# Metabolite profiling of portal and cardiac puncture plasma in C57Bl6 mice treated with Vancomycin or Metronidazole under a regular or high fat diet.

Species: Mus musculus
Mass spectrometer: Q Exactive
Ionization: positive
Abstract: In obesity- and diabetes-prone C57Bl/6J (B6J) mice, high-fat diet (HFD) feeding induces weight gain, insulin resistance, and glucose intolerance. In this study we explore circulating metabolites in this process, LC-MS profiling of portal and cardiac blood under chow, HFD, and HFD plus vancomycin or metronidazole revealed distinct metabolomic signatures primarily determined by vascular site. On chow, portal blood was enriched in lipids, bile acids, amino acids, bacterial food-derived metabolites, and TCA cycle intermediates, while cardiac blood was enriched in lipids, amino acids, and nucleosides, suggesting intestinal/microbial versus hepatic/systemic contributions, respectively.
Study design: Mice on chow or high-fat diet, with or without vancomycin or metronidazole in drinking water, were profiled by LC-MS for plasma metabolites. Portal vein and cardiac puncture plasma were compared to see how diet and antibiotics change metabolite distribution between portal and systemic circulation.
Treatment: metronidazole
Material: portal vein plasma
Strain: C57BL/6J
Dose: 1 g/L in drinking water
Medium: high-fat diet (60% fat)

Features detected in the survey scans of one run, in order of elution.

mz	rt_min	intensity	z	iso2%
782.643	1.93	3.2e5	1	-
417.182	1.93	3.0e5	-	-
353.229	1.93	2.7e5	-	-
197.153	1.93	2.7e5	-	-
175.147	1.93	2.5e5	-	-
344.094	1.93	2.3e5	-	-
756.627	1.93	2.1e5	-	-
306.189	1.93	2.0e5	-	-
331.126	1.93	2.0e5	-	-
405.126	1.93	1.9e5	-	-
494.225	1.93	1.8e5	-	-
283.105	1.93	1.7e5	-	-
407.276	1.93	1.7e5	-	-
639.784	1.93	1.6e5	-	-
361.137	1.94	1.5e6	1	-
391.281	1.94	1.2e6	1	-
181.025	1.94	1.1e6	-	-
76.271	1.94	1.0e6	-	-
253.118	1.94	7.0e5	-	-
302.230	1.94	6.1e5	-	-
468.387	1.94	4.9e5	-	-
193.158	1.94	4.8e5	-	-
152.070	1.94	3.5e5	-	-
212.163	1.94	3.4e5	-	-
154.085	1.94	3.2e5	-	-
274.199	1.94	3.1e5	-	-
357.276	1.94	2.8e5	-	-
76.382	1.94	2.7e5	-	-
328.318	1.94	2.6e5	-	-
466.407	1.94	2.4e5	-	-
198.111	1.94	2.4e5	-	-
198.148	1.94	2.3e5	-	-
235.152	1.94	2.2e5	-	-
179.142	1.94	2.1e5	-	-
342.064	1.94	2.0e5	-	-
171.614	1.94	1.9e5	-	-
270.205	1.94	1.8e5	-	-
172.132	1.94	1.7e5	-	-
319.126	1.94	1.7e5	-	-
121.100	1.94	1.7e5	-	-
512.413	1.94	1.5e5	-	-
246.058	1.94	1.5e6	-	-
173.116	1.94	7.8e5	-	-
347.219	1.94	5.5e5	-	-
288.215	1.94	5.5e5	-	-
482.402	1.94	4.9e5	-	-
232.042	1.94	4.2e5	-	-
172.169	1.94	3.6e5	-	-
107.070	1.94	3.5e5	-	-
353.245	1.94	3.2e5	-	-
216.195	1.94	3.1e5	-	-
279.091	1.94	3.0e5	-	-
190.143	1.94	2.7e5	-	-
511.346	1.94	2.4e5	-	-
244.225	1.94	2.4e5	-	-
287.084	1.94	2.3e5	-	-
132.101	1.94	2.2e5	-	-
300.287	1.94	2.2e5	-	-
370.059	1.94	2.2e5	-	-
115.075	1.94	2.0e5	-	-
186.148	1.94	1.9e5	-	-
101.059	1.94	1.9e5	-	-
219.158	1.94	1.9e5	-	-
371.255	1.94	1.8e5	-	-
227.182	1.94	1.8e5	-	-
373.271	1.95	1.7e6	1	-
71.085	1.95	7.5e5	-	-
84.080	1.95	3.3e5	-	-
242.173	1.95	2.6e5	-	-
180.158	1.95	2.6e5	-	-
89.059	1.95	2.5e5	-	-
200.163	1.95	2.3e5	-	-
247.053	1.95	2.0e5	-	-
230.046	1.95	1.7e5	-	-
182.080	1.95	1.6e5	-	-
158.026	1.95	1.3e6	-	-
355.260	1.95	9.1e5	1	-
167.106	1.95	4.6e5	-	-
287.194	1.95	3.9e5	-	-
111.020	1.95	3.2e5	-	-
279.230	1.95	1.7e5	-	-
758.561	1.95	1.5e5	-	-
683.127	1.95	6.6e5	-	-
344.225	1.95	2.9e5	-	-
728.163	1.95	2.6e5	1	-
132.530	1.95	2.1e5	-	-
169.121	1.95	1.7e5	-	-
112.017	1.95	1.5e5	-	-
207.158	1.96	1.9e6	1	-
83.060	1.96	1.1e6	-	-
304.297	1.96	4.7e5	1	-
262.178	1.96	3.5e5	-	-
332.328	1.96	3.3e5	-	-
131.106	1.96	3.1e5	-	-
261.131	1.96	2.6e5	-	-
240.151	1.96	1.6e5	-	-
682.121	1.96	8.4e5	-	-
300.199	1.96	5.8e5	-	-
140.999	1.96	4.1e5	-	-
684.118	1.96	3.6e5	1	-
